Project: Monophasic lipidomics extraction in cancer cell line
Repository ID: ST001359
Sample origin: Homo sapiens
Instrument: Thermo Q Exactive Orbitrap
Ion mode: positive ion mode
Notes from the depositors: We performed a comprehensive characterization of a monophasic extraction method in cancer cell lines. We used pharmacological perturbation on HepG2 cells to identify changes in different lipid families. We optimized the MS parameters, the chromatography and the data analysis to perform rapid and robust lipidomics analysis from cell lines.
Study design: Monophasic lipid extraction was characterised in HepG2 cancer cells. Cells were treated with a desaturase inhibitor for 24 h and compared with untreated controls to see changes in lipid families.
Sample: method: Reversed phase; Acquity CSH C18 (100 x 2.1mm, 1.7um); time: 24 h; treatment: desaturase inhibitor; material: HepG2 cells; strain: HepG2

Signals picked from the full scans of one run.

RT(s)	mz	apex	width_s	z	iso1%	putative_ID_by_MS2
795	880.7190	1.3e7	5	1	66
799	740.6773	1.2e7	4	1	51
799	766.6927	4.7e7	7	1	54	TG 44:1, C47H88O6 [M+NH4]+
799	836.7698	6.6e6	7	1	60
803	792.7079	5.1e7	9	1	57
803	862.7856	6.0e6	10	1	62
805	818.7234	3.3e7	10	1	58
812	868.7394	2.0e7	4	1	61	TG 52:6, C55H94O6 [M+NH4]+
814	894.7546	2.3e7	5	1	66	TG 54:7, C57H96O6 [M+NH4]+
814	700.6277	8.9e6	5	1	49
814	920.7703	8.3e6	9	1	68
814	780.7083	8.0e6	6	1	55	TG 45:1, C48H90O6 [M+NH4]+
816	806.7242	7.1e6	13	1	58	TG 47:2, C50H92O6 [M+NH4]+
823	832.7396	6.2e6	11	1	59	TG 49:3, C52H94O6 [M+NH4]+
824	844.7395	1.4e7	8	1	60	TG 50:4, C53H94O6 [M+NH4]+
824	870.7547	2.0e7	6	1	63
827	768.7084	4.0e7	4	1	53
827	799.6784	1.1e7	8	1	51
828	794.7238	2.6e8	7	1	55
828	864.8001	2.3e7	8	1	62
828	878.8157	7.6e6	8	1	60
831	820.7388	3.0e8	8	1	58	TG 48:2, C51H94O6 [M+NH4]+
831	896.7691	2.0e7	11	1	63
831	825.6934	1.3e7	9	1	55	C51H94O6 [M+Na]+
832	890.8158	2.4e7	8	1	62
833	714.6182	7.3e6	4	1	54	CE 22:6, C49H76O2 [M+NH4]+
834	846.7536	2.1e8	11	1	60	TG 50:3, C53H96O6 [M+NH4]+
834	916.8313	1.5e7	10	1	63
835	851.7083	1.1e7	10	1	59
837	782.7232	8.2e6	8	1	55	TG 45:0, C48H92O6 [M+NH4]+
838	872.7693	8.6e7	15	1	64
838	877.7240	6.4e6	9	1	62
838	942.8468	6.5e6	15	1	70
840	922.7845	1.0e8	5	1	67
840	896.7694	6.8e7	4	1	65	TG 54:6, C57H98O6 [M+NH4]+
840	948.7997	3.4e7	5	1	74
840	927.7395	7.2e6	5	1	65
842	808.7397	5.9e7	5	1	56
842	834.7552	8.0e7	7	1	60	TG 49:2, C52H96O6 [M+NH4]+
842	904.8321	8.0e6	8	1	64
843	860.7703	4.2e7	9	1	62	TG 51:3, C54H98O6 [M+NH4]+
847	886.7855	1.6e7	8	1	63	TG 53:4, C56H100O6 [M+NH4]+
849	924.8008	5.2e7	7	1	68	TG 56:6, C59H102O6 [M+NH4]+
849	903.7407	6.4e6	6	1	61
850	898.7854	7.2e7	6	1	65
852	918.8476	4.7e7	9	1	70
852	892.8315	3.5e7	8	1	63
852	827.7106	8.1e6	12	1	55
854	848.7704	1.4e9	7	1	59	TG 50:2, C53H98O6 [M+NH4]+
854	822.7556	8.5e8	5	1	56	TG 48:1, C51H96O6 [M+NH4]+
854	796.7396	6.0e7	5	1	55	TG 46:0, C49H94O6 [M+NH4]+
854	976.8320	1.0e7	6	1	69	TG 60:8, C63H106O6 [M+NH4]+
855	950.8161	3.5e7	5	1	70	TG 58:7, C61H104O6 [M+NH4]+
855	549.4879	1.2e7	6	1	42	C35H66O5 [M+H-H2O]+
855	575.5034	7.8e6	8	1	39	C37H67O4+
855	577.5194	6.7e6	9	1	48	C37H69O4+
857	912.8000	6.8e6	10	1	67	TG 55:5, C58H102O6 [M+NH4]+
858	874.7852	8.6e8	10	1	63
858	900.8005	3.1e8	8	1	66
858	944.8631	3.5e7	9	1	68
858	853.7250	1.9e7	12	1	58	C53H98O6 [M+Na]+
859	879.7400	2.2e7	6	1	59
860	369.3515	6.6e7	6	1	30	C27H45+
861	810.7554	2.9e7	5	1	58
861	905.7557	1.2e7	7	1	68
862	970.8786	1.2e7	8	1	69
863	924.8009	4.6e7	5	1	66	TG 56:6, C59H102O6 [M+NH4]+
863	950.8163	3.3e7	5	1	68
865	862.7866	3.1e8	7	1	62	TG 51:2, C54H100O6 [M+NH4]+
865	836.7714	1.6e8	8	1	58	TG 49:1, C52H98O6 [M+NH4]+
865	888.8014	1.4e8	8	1	66	TG 53:3, C56H102O6 [M+NH4]+
865	932.8634	2.5e7	7	1	67
865	906.8477	1.5e7	8	1	65
865	958.8788	1.1e7	15	1	70
865	841.7264	6.5e6	9	1	53
866	867.7412	1.3e7	7	1	57
867	952.8316	3.8e7	9	1	67	C61H110NO6+
868	926.8162	7.3e7	14	1	66	TG 56:5, C59H104O6 [M+NH4]+
869	914.8164	1.9e7	8	1	68	TG 55:4, C58H104O6 [M+NH4]+
871	978.8477	1.7e7	10	1	72	TG 60:7, C63H108O6 [M+NH4]+
874	946.8786	6.6e7	10	1	70
874	881.7562	1.8e7	14	1	59	C55H102O6 [M+Na]+
875	902.8159	8.9e8	8	1	66	TG 54:3, C57H104O6 [M+NH4]+
875	603.5348	1.0e7	6	1	45	C39H71O4+
876	876.8018	2.5e9	6	1	61	TG 52:2, C55H102O6 [M+NH4]+
876	850.7872	1.2e9	5	1	60
876	824.7711	4.4e7	5	1	58
876	577.5192	2.1e7	6	1	38	C37H69O4+
876	902.7234	6.1e6	9	1	60
877	551.5036	5.9e6	6	1	38
879	920.8626	3.5e7	9	1	66
879	928.8318	9.5e7	8	1	71	TG 56:4, C59H106O6 [M+NH4]+
879	972.8944	2.5e7	12	1	69
879	907.7714	1.0e7	8	-	-
879	986.9100	8.0e6	14	1	69
880	960.8944	2.0e7	14	1	69
881	934.8785	1.6e7	10	1	64
883	838.7872	2.8e7	6	1	59	TG 49:0, C52H100O6 [M+NH4]+
884	952.8324	7.9e6	4	1	70	TG 58:6, C61H106O6 [M+NH4]+
885	890.8175	2.7e8	6	1	63	TG 53:2, C56H104O6 [M+NH4]+
885	916.8325	7.5e7	5	1	69	TG 55:3, C58H106O6 [M+NH4]+
885	895.7724	1.7e7	6	1	64
885	869.7579	9.3e6	8	1	55	C54H102NaO6+
886	369.3518	3.4e8	4	1	30	C27H45+
886	864.8028	1.7e8	8	1	61	TG 51:1, C54H102O6 [M+NH4]+
886	668.6346	4.5e7	4	1	50	CE 18:1, C45H78O2 [M+NH4]+
886	1019.9520	1.6e7	4	1	80
887	980.8638	1.0e7	8	1	71	TG 60:6, C63H110O6 [M+NH4]+
887	954.8477	1.7e7	13	1	73	TG 58:5, C61H108O6 [M+NH4]+
888	942.8478	6.2e6	9	1	74	C60H112NO6+
888	1006.8795	6.1e6	7	1	73	TG 62:7, C65H112O6 [M+NH4]+
892	935.8032	7.4e6	5	1	65
893	909.7870	1.8e7	9	1	64
894	930.8474	2.2e8	7	1	70
894	974.9103	6.9e7	6	1	69
894	988.9262	1.9e7	7	1	69
894	1000.9262	1.4e7	7	1	71
895	904.8328	1.3e9	5	1	64	TG 54:2, C57H106O6 [M+NH4]+
895	946.8785	6.4e6	8	-	-
895	605.5509	8.3e6	4	1	47
896	878.8186	1.2e9	5	1	60	TG 52:1, C55H104O6 [M+NH4]+
896	948.8945	7.8e7	5	1	64
896	852.8027	4.5e7	4	1	60
896	962.9101	2.1e7	7	1	73
897	883.7733	1.3e7	9	1	60	C55H104O6 [M+Na]+
898	956.8632	2.2e7	8	1	68	TG 58:4, C61H110O6 [M+NH4]+
899	982.8790	6.0e6	6	1	70	TG 60:5, C63H112O6 [M+NH4]+
900	892.8339	4.8e7	8	1	63	TG 53:1, C56H106O6 [M+NH4]+
901	866.8190	1.5e7	5	1	60
903	944.8639	8.7e6	6	1	73	TG 57:3, C60H110O6 [M+NH4]+
903	918.8488	3.7e7	7	1	66	TG 55:2, C58H108O6 [M+NH4]+
910	369.3519	4.2e7	4	1	30	C27H45+
911	958.8794	4.1e7	6	1	73	TG 58:3, C61H112O6 [M+NH4]+
911	937.8194	1.1e7	5	1	69
911	1002.9423	1.1e7	5	1	75
912	932.8646	1.5e8	5	1	66
912	911.8045	1.3e7	5	1	63
913	906.8501	1.9e8	4	1	64	TG 54:1, C57H108O6 [M+NH4]+
913	976.9263	1.6e7	4	1	67
913	880.8345	1.5e7	3	1	60	TG 52:0, C55H106O6 [M+NH4]+
913	990.9421	6.8e6	4	1	72
926	986.9130	8.2e6	5	1	71	TG 60:3, C63H116O6 [M+NH4]+
927	960.8975	1.4e7	5	1	69	C61H118NO6+
928	934.8823	8.5e6	4	1	66
1010	279.1597	2.1e7	179	1	18
1099	382.8664	6.4e6	26	1	1
